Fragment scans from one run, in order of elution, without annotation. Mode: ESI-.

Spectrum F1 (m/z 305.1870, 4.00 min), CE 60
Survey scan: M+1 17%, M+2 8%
mz | 59.0124 | 79.9560 | 137.9904 | 174.1001
intensity | 100.0 | 17.8 | 13.9 | 18.2

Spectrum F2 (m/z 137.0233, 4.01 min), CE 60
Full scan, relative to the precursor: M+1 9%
mz | 65.0382 | 93.0332 | 94.0365
intensity | 9.8 | 100.0 | 4.5

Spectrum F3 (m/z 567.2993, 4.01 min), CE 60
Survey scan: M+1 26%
mz | 61.9869 | 79.9559 | 80.9637 | 95.9509 | 96.9586 | 127.8596 | 370.0770 | 379.8730 | 419.0665
intensity | 23.7 | 90.4 | 8.4 | 100.0 | 72.2 | 7.1 | 7.4 | 7.9 | 7.9

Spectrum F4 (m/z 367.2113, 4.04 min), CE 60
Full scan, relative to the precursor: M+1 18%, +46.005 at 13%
mz | 50.6415 | 66.3843 | 74.9872 | 83.9140 | 92.3406 | 321.0459
intensity | 16.2 | 18.3 | 17.4 | 18.3 | 100.0 | 20.2

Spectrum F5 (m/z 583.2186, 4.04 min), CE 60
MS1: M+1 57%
mz | 61.9868 | 64.0150 | 79.9558 | 96.9586 | 108.1225 | 147.0428 | 147.0886 | 189.9916 | 251.1580 | 297.9300
intensity | 95.8 | 40.2 | 66.0 | 100.0 | 48.3 | 46.4 | 53.1 | 54.5 | 49.7 | 56.0

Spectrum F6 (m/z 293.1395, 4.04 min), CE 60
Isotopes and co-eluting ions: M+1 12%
mz | 52.9286 | 79.8722 | 96.9586 | 110.9042 | 112.9189 | 201.0923
intensity | 75.8 | 76.8 | 97.2 | 91.2 | 74.4 | 100.0

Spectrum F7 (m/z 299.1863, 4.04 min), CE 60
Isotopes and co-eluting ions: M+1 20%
mz | 70.0180 | 78.5147 | 79.1491 | 149.9482 | 166.3187 | 185.4915 | 239.2451
intensity | 91.4 | 91.2 | 99.6 | 88.2 | 93.5 | 87.1 | 100.0

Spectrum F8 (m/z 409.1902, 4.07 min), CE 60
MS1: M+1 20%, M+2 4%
mz | 79.9559 | 80.9638 | 96.9587
intensity | 46.0 | 100.0 | 39.6

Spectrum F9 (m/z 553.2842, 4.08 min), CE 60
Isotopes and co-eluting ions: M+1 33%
mz | 61.9868 | 79.9559 | 80.9635 | 95.9509 | 96.9587
intensity | 10.4 | 44.1 | 9.3 | 24.7 | 100.0

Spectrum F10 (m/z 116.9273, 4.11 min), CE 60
mz | 99.9244 | 100.9243 | 116.9272
intensity | 100.0 | 8.1 | 19.4

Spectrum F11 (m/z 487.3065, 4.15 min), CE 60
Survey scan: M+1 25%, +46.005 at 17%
mz | 61.9868 | 69.9134 | 79.9556 | 82.9184 | 96.9586 | 150.9030 | 151.8446 | 393.0295 | 432.8492
intensity | 33.9 | 13.5 | 14.7 | 13.1 | 100.0 | 15.9 | 16.1 | 14.6 | 16.4

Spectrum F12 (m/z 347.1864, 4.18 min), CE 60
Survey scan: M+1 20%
mz | 50.0737 | 58.3915 | 59.5266 | 91.3327 | 92.3398 | 92.3450 | 95.6165 | 111.4585 | 117.4014 | 198.6686
intensity | 37.4 | 42.2 | 44.3 | 42.2 | 100.0 | 71.2 | 46.6 | 43.4 | 50.8 | 46.3

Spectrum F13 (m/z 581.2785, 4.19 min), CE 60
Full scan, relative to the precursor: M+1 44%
mz | 61.9869 | 66.8979 | 79.9558 | 80.9638 | 95.9508 | 96.9588 | 520.9965 | 560.6810
intensity | 12.8 | 5.3 | 35.8 | 7.9 | 12.0 | 100.0 | 9.5 | 6.6

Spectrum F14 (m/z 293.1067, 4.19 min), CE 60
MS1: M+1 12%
mz | 79.9557 | 96.9587
intensity | 16.3 | 100.0

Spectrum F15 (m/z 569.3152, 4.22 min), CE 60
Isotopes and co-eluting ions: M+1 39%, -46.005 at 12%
mz | 61.9869 | 69.8965 | 79.9557 | 80.9635 | 88.0697 | 96.9587 | 117.9567 | 155.8973
intensity | 28.2 | 5.1 | 8.1 | 8.0 | 5.2 | 100.0 | 4.9 | 5.1

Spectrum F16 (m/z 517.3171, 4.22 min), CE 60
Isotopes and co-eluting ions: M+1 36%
mz | 61.9869 | 79.0820 | 97.9843 | 172.0818 | 248.9342
intensity | 100.0 | 73.8 | 97.9 | 91.7 | 88.6

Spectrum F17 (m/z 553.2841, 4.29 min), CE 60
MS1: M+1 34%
mz | 61.9869 | 79.9558 | 80.9636 | 95.9510 | 96.9587 | 190.1592 | 297.6996 | 521.0236
intensity | 9.3 | 22.9 | 5.0 | 16.0 | 100.0 | 4.1 | 4.1 | 4.3

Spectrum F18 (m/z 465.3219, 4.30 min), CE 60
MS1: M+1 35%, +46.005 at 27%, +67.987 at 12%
mz | 54.8982 | 57.0330 | 61.9868 | 78.9578 | 79.9558 | 96.9586 | 332.3223 | 400.1367
intensity | 13.3 | 17.2 | 79.4 | 34.7 | 24.2 | 100.0 | 19.7 | 18.4

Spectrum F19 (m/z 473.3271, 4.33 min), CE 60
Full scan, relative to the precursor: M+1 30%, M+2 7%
mz | 61.9868 | 67.0462 | 67.0721 | 67.8806 | 75.9551 | 99.9458 | 308.6967
intensity | 87.3 | 76.7 | 76.6 | 80.7 | 80.7 | 100.0 | 86.3

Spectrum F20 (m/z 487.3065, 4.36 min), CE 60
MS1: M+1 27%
mz | 61.9868 | 96.9587 | 289.3594 | 304.8181
intensity | 16.4 | 100.0 | 10.9 | 13.6

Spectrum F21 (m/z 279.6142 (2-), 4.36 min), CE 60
mz | 79.9559 | 80.9637 | 96.9587 | 126.9037
intensity | 67.2 | 4.2 | 100.0 | 24.8

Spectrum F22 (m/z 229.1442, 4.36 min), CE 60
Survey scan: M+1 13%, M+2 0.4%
mz | 51.3205 | 55.7082 | 62.0843 | 82.7163 | 92.3422 | 167.1434
intensity | 38.2 | 38.4 | 41.8 | 57.5 | 100.0 | 58.3

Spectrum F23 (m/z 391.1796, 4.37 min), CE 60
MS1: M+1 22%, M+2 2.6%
mz | 78.9575 | 79.9559 | 80.9637 | 96.9586
intensity | 9.0 | 35.7 | 100.0 | 4.3

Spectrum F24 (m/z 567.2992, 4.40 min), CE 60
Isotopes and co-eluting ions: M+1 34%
mz | 61.9869 | 79.9559 | 95.9509 | 96.9588 | 255.8941 | 381.2044
intensity | 7.5 | 44.9 | 20.8 | 100.0 | 4.2 | 4.1

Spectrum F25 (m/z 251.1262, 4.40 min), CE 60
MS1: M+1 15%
mz | 73.0872 | 74.9608 | 75.9397 | 79.9558 | 183.1388 | 219.0468
intensity | 21.9 | 19.9 | 22.6 | 24.9 | 100.0 | 31.4

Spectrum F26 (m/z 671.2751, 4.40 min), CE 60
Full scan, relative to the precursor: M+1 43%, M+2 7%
mz | 59.0123 | 72.9424 | 77.9511 | 79.9559 | 80.9637 | 115.0158 | 126.0831 | 207.1299 | 449.9938 | 457.6577
intensity | 6.7 | 4.8 | 4.4 | 7.5 | 100.0 | 5.4 | 4.4 | 5.5 | 4.6 | 5.4

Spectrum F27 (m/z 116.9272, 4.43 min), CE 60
mz | 99.9244 | 100.9246 | 116.9273
intensity | 100.0 | 9.4 | 17.6

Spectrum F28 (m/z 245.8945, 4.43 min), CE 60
mz | 61.9869 | 92.3414
intensity | 100.0 | 17.4

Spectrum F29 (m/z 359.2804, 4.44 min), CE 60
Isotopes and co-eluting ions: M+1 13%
mz | 51.6885 | 57.0329 | 61.9869 | 63.5783 | 64.4018 | 89.2515 | 92.3435 | 96.2770 | 157.3252
intensity | 19.3 | 25.5 | 100.0 | 23.6 | 22.8 | 23.7 | 49.8 | 22.4 | 28.9

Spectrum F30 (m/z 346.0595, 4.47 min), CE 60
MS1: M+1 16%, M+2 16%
mz | 56.3526 | 61.9869 | 83.4266 | 92.3418 | 110.7688 | 124.3020 | 145.4510 | 153.0089
intensity | 17.7 | 100.0 | 24.4 | 30.6 | 22.2 | 19.5 | 23.3 | 22.6

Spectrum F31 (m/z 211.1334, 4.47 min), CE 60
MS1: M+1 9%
mz | 53.2865 | 61.9869 | 89.1531 | 92.3438
intensity | 18.9 | 100.0 | 19.8 | 38.5

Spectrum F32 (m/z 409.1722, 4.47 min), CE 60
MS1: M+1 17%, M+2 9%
mz | 79.9559 | 80.9638 | 86.9744 | 96.9588 | 169.0063 | 333.2435 | 337.1582 | 367.2377 | 367.4170
intensity | 11.7 | 100.0 | 5.6 | 23.0 | 5.2 | 6.0 | 5.5 | 5.4 | 5.7

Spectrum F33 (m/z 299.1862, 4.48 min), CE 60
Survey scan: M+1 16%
mz | 65.7150 | 70.1810 | 92.1982 | 92.3429 | 124.8912 | 130.2564 | 156.0283
intensity | 46.6 | 41.9 | 45.4 | 100.0 | 45.3 | 46.9 | 46.5

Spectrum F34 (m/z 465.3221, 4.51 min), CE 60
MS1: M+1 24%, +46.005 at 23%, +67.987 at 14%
mz | 65.9250 | 79.9559 | 96.9586 | 128.0197 | 159.1292
intensity | 20.2 | 38.1 | 100.0 | 18.4 | 20.7

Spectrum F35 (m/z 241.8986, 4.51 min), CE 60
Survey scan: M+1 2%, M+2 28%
mz | 61.9869 | 103.9188
intensity | 18.4 | 100.0

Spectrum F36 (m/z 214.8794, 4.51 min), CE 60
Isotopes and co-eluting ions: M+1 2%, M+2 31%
mz | 61.9869 | 122.8929
intensity | 51.3 | 100.0

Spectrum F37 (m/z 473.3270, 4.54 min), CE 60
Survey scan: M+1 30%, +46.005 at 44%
mz | 53.0671 | 89.7589 | 92.3445 | 96.9583 | 103.1549 | 131.3398 | 209.7448 | 258.2104
intensity | 32.7 | 40.8 | 100.0 | 56.0 | 49.0 | 38.9 | 49.4 | 41.1

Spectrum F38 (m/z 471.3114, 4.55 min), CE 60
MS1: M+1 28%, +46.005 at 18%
mz | 60.9242 | 61.9868 | 79.9560 | 96.9585 | 101.9342 | 155.0148 | 158.9844 | 225.2868 | 471.3126
intensity | 10.3 | 11.8 | 18.0 | 100.0 | 10.8 | 11.5 | 11.9 | 11.1 | 14.7

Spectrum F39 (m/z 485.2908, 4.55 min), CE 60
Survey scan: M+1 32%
mz | 61.9868 | 83.0486 | 96.9588 | 244.0803 | 254.7824 | 280.6936 | 371.7072 | 436.0773
intensity | 53.8 | 69.0 | 100.0 | 49.8 | 43.0 | 43.2 | 48.4 | 44.8

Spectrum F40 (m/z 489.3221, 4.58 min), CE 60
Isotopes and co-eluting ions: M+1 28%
mz | 51.2071 | 56.8659 | 77.0480 | 83.0488 | 92.3428 | 116.9720 | 138.5967 | 172.3330
intensity | 25.7 | 25.1 | 31.2 | 48.8 | 100.0 | 32.8 | 31.3 | 31.9

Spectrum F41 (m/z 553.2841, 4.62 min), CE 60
mz | 66.9011 | 79.9558 | 80.9638 | 95.9506 | 96.9587 | 280.3290 | 308.8573 | 502.1549 | 521.0775
intensity | 5.4 | 33.6 | 8.7 | 8.0 | 100.0 | 7.3 | 6.7 | 6.8 | 9.5

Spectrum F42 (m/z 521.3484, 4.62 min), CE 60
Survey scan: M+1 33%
mz | 61.0961 | 92.3424 | 125.5249 | 148.3162 | 256.4911 | 347.5356
intensity | 13.5 | 100.0 | 11.2 | 12.6 | 12.8 | 13.0

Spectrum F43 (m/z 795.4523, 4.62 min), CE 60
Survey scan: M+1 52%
mz | 57.9278 | 59.0123 | 62.6611 | 69.7214 | 73.7997 | 77.8658 | 78.4318 | 92.3439 | 103.6270 | 116.2586 | 116.6313 | 696.5847
intensity | 58.5 | 93.1 | 54.8 | 49.8 | 59.4 | 53.1 | 51.2 | 100.0 | 58.2 | 54.8 | 52.9 | 70.2

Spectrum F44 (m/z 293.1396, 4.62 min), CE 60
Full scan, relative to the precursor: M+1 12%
mz | 54.5684 | 55.6191 | 62.5869 | 63.6922 | 65.6848 | 79.0541 | 92.3409 | 160.2981 | 189.6248 | 189.8755 | 198.5431
intensity | 43.8 | 57.2 | 47.6 | 43.8 | 45.3 | 47.1 | 100.0 | 57.4 | 49.5 | 50.9 | 46.9

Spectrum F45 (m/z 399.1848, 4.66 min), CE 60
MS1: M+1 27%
mz | 79.9559 | 95.9508 | 376.1320 | 399.1846
intensity | 100.0 | 22.2 | 5.4 | 6.7

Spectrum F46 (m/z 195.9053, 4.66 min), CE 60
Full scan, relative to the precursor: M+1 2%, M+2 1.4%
mz | 61.9869 | 103.9189 | 160.8412
intensity | 19.8 | 100.0 | 5.2

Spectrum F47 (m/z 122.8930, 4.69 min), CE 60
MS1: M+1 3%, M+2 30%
mz | 52.6502 | 54.3984 | 61.9657 | 67.7719 | 74.9538 | 75.6697 | 88.1905 | 92.3417
intensity | 14.9 | 16.7 | 15.2 | 14.7 | 15.9 | 15.6 | 15.2 | 100.0

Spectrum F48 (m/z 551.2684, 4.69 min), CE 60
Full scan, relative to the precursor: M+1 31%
mz | 61.9868 | 79.9559 | 80.9638 | 83.0486 | 86.8984 | 95.9508 | 96.9587 | 152.8340 | 278.1161 | 336.6783 | 344.1049 | 394.8751
intensity | 8.0 | 100.0 | 6.8 | 8.1 | 5.6 | 30.4 | 52.7 | 5.5 | 6.1 | 5.2 | 5.4 | 6.0

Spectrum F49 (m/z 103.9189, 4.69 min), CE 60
mz | 59.6481 | 61.2580 | 77.6245 | 87.9237 | 92.3443 | 96.4979 | 103.9187
intensity | 12.9 | 12.2 | 14.1 | 69.7 | 19.3 | 13.6 | 100.0

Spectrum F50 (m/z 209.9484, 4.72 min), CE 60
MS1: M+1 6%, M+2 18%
mz | 55.0164 | 60.0514 | 61.9869 | 79.9557 | 96.9586 | 109.0238 | 121.0754 | 169.1479 | 199.0560
intensity | 5.2 | 5.4 | 100.0 | 6.2 | 31.8 | 5.8 | 5.9 | 6.7 | 6.5

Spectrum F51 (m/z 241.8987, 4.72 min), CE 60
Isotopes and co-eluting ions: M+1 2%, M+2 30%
mz | 61.9869 | 103.9188
intensity | 20.1 | 100.0

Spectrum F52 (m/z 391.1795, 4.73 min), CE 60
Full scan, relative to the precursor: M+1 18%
mz | 66.5377 | 78.7243 | 80.9637 | 92.3417 | 102.4247 | 146.3493 | 158.6319 | 193.8102
intensity | 7.7 | 8.2 | 100.0 | 37.7 | 8.5 | 9.4 | 10.1 | 9.6

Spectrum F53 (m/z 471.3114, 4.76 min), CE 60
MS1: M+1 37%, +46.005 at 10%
mz | 52.9759 | 60.9289 | 61.9869 | 66.0036 | 79.9559 | 96.9588
intensity | 4.6 | 4.6 | 10.4 | 4.8 | 11.3 | 100.0

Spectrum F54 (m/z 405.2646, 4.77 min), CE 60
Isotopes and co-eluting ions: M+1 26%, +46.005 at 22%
mz | 51.4259 | 57.1416 | 67.4595 | 74.1066 | 92.3403 | 92.3453 | 252.3801 | 364.4456 | 405.2625
intensity | 41.4 | 46.7 | 50.0 | 44.1 | 100.0 | 73.6 | 55.6 | 62.7 | 50.3

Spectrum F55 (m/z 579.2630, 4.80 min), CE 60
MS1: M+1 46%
mz | 79.9558 | 84.1149 | 96.9586 | 235.0763 | 270.8469 | 320.7179 | 500.0179
intensity | 100.0 | 24.4 | 39.9 | 26.4 | 23.4 | 24.5 | 24.4

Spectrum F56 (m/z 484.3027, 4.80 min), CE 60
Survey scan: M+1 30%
mz | 61.9869
intensity | 100.0

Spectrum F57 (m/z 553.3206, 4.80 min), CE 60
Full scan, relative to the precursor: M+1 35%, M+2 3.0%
mz | 61.9868 | 79.9559 | 87.9825 | 90.9843 | 95.9505 | 96.9586 | 151.1748 | 275.3265 | 316.0294 | 396.7574
intensity | 7.5 | 100.0 | 4.7 | 4.7 | 11.8 | 53.4 | 5.2 | 5.7 | 6.5 | 6.5

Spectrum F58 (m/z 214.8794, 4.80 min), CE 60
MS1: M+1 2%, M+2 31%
mz | 61.9870 | 122.8929
intensity | 57.2 | 100.0

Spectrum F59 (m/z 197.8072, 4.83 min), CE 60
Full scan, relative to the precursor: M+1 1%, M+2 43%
mz | 61.9870 | 67.9311 | 103.9188 | 104.9195 | 105.9233 | 112.1163 | 160.8411 | 162.8379
intensity | 68.0 | 4.3 | 27.6 | 23.9 | 4.2 | 4.1 | 34.4 | 100.0

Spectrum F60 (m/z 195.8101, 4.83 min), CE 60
mz | 61.9869 | 103.9188 | 160.8408
intensity | 19.8 | 100.0 | 4.9

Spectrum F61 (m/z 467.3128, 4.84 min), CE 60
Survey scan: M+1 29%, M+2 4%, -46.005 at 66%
mz | 57.0332 | 61.9865 | 96.1028 | 108.1366 | 198.1927
intensity | 100.0 | 69.1 | 80.2 | 85.6 | 78.8

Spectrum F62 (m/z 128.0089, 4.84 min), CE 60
mz | 69.1137 | 72.8236 | 79.2605 | 106.5963 | 110.3134
intensity | 89.7 | 94.0 | 85.0 | 100.0 | 96.9

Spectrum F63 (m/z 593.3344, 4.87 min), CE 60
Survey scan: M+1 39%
mz | 59.0124 | 71.0364 | 84.0924 | 134.0962 | 218.2596 | 249.1060 | 433.3218 | 514.0356 | 578.9376
intensity | 100.0 | 48.5 | 60.1 | 89.9 | 49.8 | 55.5 | 55.4 | 54.2 | 70.1

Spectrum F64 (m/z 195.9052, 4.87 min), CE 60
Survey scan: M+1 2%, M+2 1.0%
mz | 61.9869 | 103.9188 | 160.8410
intensity | 20.1 | 100.0 | 9.3

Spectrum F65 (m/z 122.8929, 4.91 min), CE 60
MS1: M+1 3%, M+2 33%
mz | 52.5695 | 53.1096 | 55.8520 | 62.6519 | 67.5724 | 92.3402 | 110.6382
intensity | 19.2 | 18.3 | 19.9 | 20.4 | 21.9 | 100.0 | 24.5

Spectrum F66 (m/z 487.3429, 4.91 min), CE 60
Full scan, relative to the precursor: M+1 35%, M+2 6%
mz | 60.9916 | 61.9871 | 96.9582 | 103.9191 | 273.9504 | 342.1945 | 424.7600 | 439.8566 | 449.4295 | 487.3418
intensity | 53.7 | 87.0 | 64.9 | 73.5 | 57.9 | 64.4 | 75.6 | 65.1 | 66.6 | 100.0

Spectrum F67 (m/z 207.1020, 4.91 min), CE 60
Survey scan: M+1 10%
mz | 61.9869 | 72.8870 | 81.0328 | 149.0599 | 177.0548 | 182.7897
intensity | 100.0 | 5.6 | 8.9 | 40.2 | 26.7 | 7.2

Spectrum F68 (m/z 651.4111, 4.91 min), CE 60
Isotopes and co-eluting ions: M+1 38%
mz | 56.0066 | 63.0313 | 87.9655 | 104.0672 | 139.1600 | 148.1945 | 182.0618 | 197.1767 | 431.1253 | 577.1691
intensity | 64.1 | 59.8 | 67.9 | 79.1 | 79.7 | 80.9 | 77.8 | 74.0 | 93.0 | 100.0

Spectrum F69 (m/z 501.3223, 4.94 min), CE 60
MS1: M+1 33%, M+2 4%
mz | 50.8307 | 55.8312 | 66.3522 | 70.0111 | 75.3607 | 75.3779 | 82.2672 | 92.3404 | 92.3456 | 109.7324 | 121.7949 | 169.5350 | 310.3966 | 501.3222
intensity | 19.3 | 24.0 | 22.7 | 20.7 | 22.9 | 22.8 | 22.7 | 100.0 | 37.8 | 24.7 | 22.6 | 26.7 | 24.1 | 29.3

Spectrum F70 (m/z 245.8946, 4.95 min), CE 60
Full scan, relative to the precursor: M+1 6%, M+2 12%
mz | 61.9869
intensity | 100.0

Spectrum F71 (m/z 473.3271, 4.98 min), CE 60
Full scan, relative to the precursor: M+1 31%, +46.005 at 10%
mz | 60.7073 | 65.9499 | 78.8234 | 88.1904 | 89.5097 | 90.4103 | 92.3433 | 103.1981 | 149.9772 | 158.9140
intensity | 21.4 | 21.6 | 26.5 | 19.9 | 24.4 | 21.7 | 100.0 | 28.4 | 25.3 | 23.2

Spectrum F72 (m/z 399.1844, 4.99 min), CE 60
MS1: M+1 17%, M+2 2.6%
mz | 79.9559 | 80.9639 | 106.0877 | 112.8699 | 178.9901 | 180.1392 | 359.3962
intensity | 100.0 | 12.7 | 7.8 | 9.1 | 10.2 | 10.1 | 9.2

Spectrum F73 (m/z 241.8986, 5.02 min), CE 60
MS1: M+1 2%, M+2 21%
mz | 61.9869 | 103.9188
intensity | 19.2 | 100.0

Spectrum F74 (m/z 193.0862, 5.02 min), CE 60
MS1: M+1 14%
mz | 56.9198 | 61.9868 | 101.9237 | 177.0550 | 193.0865
intensity | 4.1 | 28.7 | 100.0 | 45.4 | 23.1

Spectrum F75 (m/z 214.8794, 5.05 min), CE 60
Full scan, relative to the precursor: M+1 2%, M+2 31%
mz | 61.9869 | 122.8929
intensity | 58.3 | 100.0

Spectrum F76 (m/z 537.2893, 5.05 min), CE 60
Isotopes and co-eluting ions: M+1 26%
mz | 78.9577 | 79.9559 | 92.9384 | 96.9587 | 433.1474
intensity | 6.2 | 22.0 | 4.4 | 100.0 | 4.3

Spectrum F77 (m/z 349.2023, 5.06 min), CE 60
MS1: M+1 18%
mz | 53.5480 | 55.1168 | 58.8649 | 72.0026 | 77.3002 | 79.8610 | 92.3421 | 99.3771 | 208.1792
intensity | 43.0 | 37.4 | 41.0 | 39.9 | 50.2 | 42.3 | 100.0 | 46.5 | 47.2

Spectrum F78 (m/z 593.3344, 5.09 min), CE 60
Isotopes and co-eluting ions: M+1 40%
mz | 59.0123 | 66.8819 | 75.0793 | 143.8547 | 282.8139 | 580.2415
intensity | 82.5 | 78.7 | 89.8 | 99.4 | 100.0 | 97.6

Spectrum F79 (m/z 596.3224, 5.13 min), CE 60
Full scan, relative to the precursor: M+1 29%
mz | 59.9631 | 131.0366 | 132.0447 | 160.0392 | 203.2358 | 286.8636 | 350.3365 | 510.4517 | 521.0837
intensity | 15.0 | 18.6 | 21.3 | 100.0 | 16.6 | 15.2 | 17.4 | 21.2 | 20.1

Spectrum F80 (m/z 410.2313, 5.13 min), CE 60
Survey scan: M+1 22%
mz | 57.9044 | 60.9958 | 70.0023 | 71.0317 | 78.9576 | 340.1363 | 370.0300
intensity | 9.8 | 10.8 | 10.8 | 10.1 | 100.0 | 13.2 | 12.9

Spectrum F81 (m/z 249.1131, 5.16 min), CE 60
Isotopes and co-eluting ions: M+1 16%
mz | 51.8464 | 61.9871 | 84.2540 | 94.5206 | 97.6113 | 106.0618
intensity | 63.1 | 100.0 | 66.6 | 75.0 | 73.8 | 69.1

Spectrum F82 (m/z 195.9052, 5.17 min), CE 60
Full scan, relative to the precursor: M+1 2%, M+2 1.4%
mz | 61.9869 | 103.9188 | 160.8410
intensity | 23.1 | 100.0 | 21.6

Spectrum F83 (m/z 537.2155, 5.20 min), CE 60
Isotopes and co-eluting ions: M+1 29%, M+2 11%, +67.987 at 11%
mz | 61.9868 | 96.9589 | 151.0271 | 176.8640 | 192.1091 | 211.9740 | 391.2840
intensity | 24.6 | 100.0 | 12.0 | 10.8 | 11.6 | 11.3 | 19.8

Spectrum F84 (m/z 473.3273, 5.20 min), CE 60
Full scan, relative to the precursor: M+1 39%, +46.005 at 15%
mz | 79.9558 | 82.9801 | 89.9682 | 221.8003
intensity | 100.0 | 59.3 | 56.0 | 62.7

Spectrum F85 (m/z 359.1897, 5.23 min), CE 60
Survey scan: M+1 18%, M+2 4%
mz | 79.9559
intensity | 100.0

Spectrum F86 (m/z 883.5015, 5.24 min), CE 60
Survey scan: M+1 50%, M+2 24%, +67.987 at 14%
mz | 82.0087 | 171.1757 | 217.8506 | 264.1559 | 309.0928 | 452.5029 | 514.2258 | 614.6880 | 627.5801 | 638.2405 | 818.1741
intensity | 65.8 | 71.8 | 71.6 | 92.3 | 77.1 | 83.9 | 95.4 | 100.0 | 84.6 | 81.2 | 93.6

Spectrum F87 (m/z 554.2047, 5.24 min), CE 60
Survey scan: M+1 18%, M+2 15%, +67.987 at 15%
mz | 58.9386 | 61.9869 | 78.9576 | 79.9557 | 96.9587 | 120.8796 | 162.8385 | 171.8121 | 334.3458 | 370.9219 | 521.0792 | 525.6973 | 548.9252
intensity | 9.4 | 100.0 | 8.3 | 17.4 | 23.8 | 9.7 | 18.7 | 11.4 | 11.0 | 9.9 | 14.0 | 12.6 | 12.2

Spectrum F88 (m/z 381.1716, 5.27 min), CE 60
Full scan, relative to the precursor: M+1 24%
mz | 53.9293 | 79.9559 | 80.9639 | 106.9232 | 121.8700 | 138.1336 | 257.8521
intensity | 4.4 | 100.0 | 20.6 | 5.3 | 5.1 | 5.2 | 5.8

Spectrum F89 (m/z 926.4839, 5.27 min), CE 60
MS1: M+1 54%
mz | 82.9970 | 285.3123 | 344.1881 | 588.5104 | 589.1553 | 617.5990 | 918.3834
intensity | 67.0 | 69.9 | 80.8 | 98.6 | 80.6 | 95.1 | 100.0

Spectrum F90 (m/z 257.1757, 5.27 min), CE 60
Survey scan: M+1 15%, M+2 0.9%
mz | 50.3990 | 53.3738 | 54.2588 | 60.6176 | 67.5659 | 74.2808 | 75.0973 | 76.6550 | 92.3428 | 130.7214 | 204.1770
intensity | 14.4 | 13.9 | 12.6 | 14.6 | 15.2 | 15.3 | 15.9 | 17.7 | 100.0 | 15.5 | 17.2

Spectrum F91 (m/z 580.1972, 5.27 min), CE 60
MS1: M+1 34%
mz | 61.9870 | 66.0519 | 77.9335 | 135.9384 | 277.1855 | 372.8875 | 415.8645 | 418.1809
intensity | 100.0 | 82.6 | 79.5 | 85.1 | 88.7 | 84.8 | 88.0 | 96.9

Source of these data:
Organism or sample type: Rattus norvegicus
Acquired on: Thermo Q Exactive Orbitrap
Health: CCl4-induced liver fibrosis
Time: 2 weeks
Treatment: normal saline (CCl4 model control)
Material: feces
Run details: sample source: normal saline; chromatography: Reversed phase; ACQUITY UPLC HSS T3 (100 x 2.1mm, 1.8um)
Dataset: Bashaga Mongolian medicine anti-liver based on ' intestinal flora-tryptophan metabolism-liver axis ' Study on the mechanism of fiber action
